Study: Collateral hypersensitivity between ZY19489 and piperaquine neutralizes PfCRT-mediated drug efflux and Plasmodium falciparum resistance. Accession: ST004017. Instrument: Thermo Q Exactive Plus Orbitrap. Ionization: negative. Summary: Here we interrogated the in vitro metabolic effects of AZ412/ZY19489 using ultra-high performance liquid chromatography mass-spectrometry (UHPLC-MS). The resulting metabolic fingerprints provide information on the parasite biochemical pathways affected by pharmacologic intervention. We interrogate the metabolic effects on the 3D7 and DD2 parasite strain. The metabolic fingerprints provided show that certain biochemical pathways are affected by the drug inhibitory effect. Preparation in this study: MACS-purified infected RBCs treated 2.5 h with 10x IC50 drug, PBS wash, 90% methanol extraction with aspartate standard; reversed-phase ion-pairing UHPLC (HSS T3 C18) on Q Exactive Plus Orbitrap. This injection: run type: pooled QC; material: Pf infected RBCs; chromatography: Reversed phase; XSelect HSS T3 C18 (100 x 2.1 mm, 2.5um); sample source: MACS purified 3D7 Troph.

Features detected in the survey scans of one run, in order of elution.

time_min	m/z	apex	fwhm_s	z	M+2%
21.64	554.456	1.7e5	8	1	-
21.64	849.781	6.3e4	5	1	-
21.64	428.379	5.5e4	5	-	-
21.65	532.420	5.4e5	6	-	-
21.65	492.407	2.7e5	14	1	-
21.65	381.233	1.5e5	5	-	-
21.65	399.305	9.2e4	9	-	-
21.65	561.408	7.9e4	6	-	-
21.65	392.265	7.2e4	6	-	-
21.65	560.412	7.2e4	6	-	-
21.65	586.518	5.6e4	7	-	-
21.65	346.261	5.5e4	10	-	-
21.65	463.369	5.1e4	7	-	-
21.66	855.792	4.4e5	5	1	15
21.66	286.240	3.9e5	6	1	-
21.66	459.337	1.8e5	6	1	28
21.66	877.773	1.5e5	5	1	-
21.66	503.425	1.3e5	6	1	-
21.66	625.339	9.7e4	6	1	-
21.66	485.351	8.9e4	7	-	-
21.66	759.668	8.0e4	5	-	-
21.66	604.420	6.0e4	6	-	-
21.66	851.760	5.8e4	3	-	-
21.66	547.432	5.6e4	5	-	-
21.67	531.424	7.1e4	5	-	-
21.68	433.358	3.2e5	8	1	34
21.68	443.387	1.6e5	9	1	-
21.68	441.407	1.3e5	6	1	-
21.68	416.285	1.3e5	9	-	-
21.68	397.382	1.2e5	8	-	-
21.68	460.291	1.1e5	8	-	-
21.68	769.506	9.3e4	41	-	-
21.68	348.257	7.5e4	7	-	-
21.69	395.366	2.0e5	6	1	-
21.69	405.314	9.2e4	12	-	-
21.69	510.429	7.5e4	6	-	-
21.69	388.294	7.1e4	9	-	-
21.69	460.377	5.5e4	8	-	-
21.69	478.367	5.5e4	9	-	-
21.69	456.335	5.3e4	11	-	-
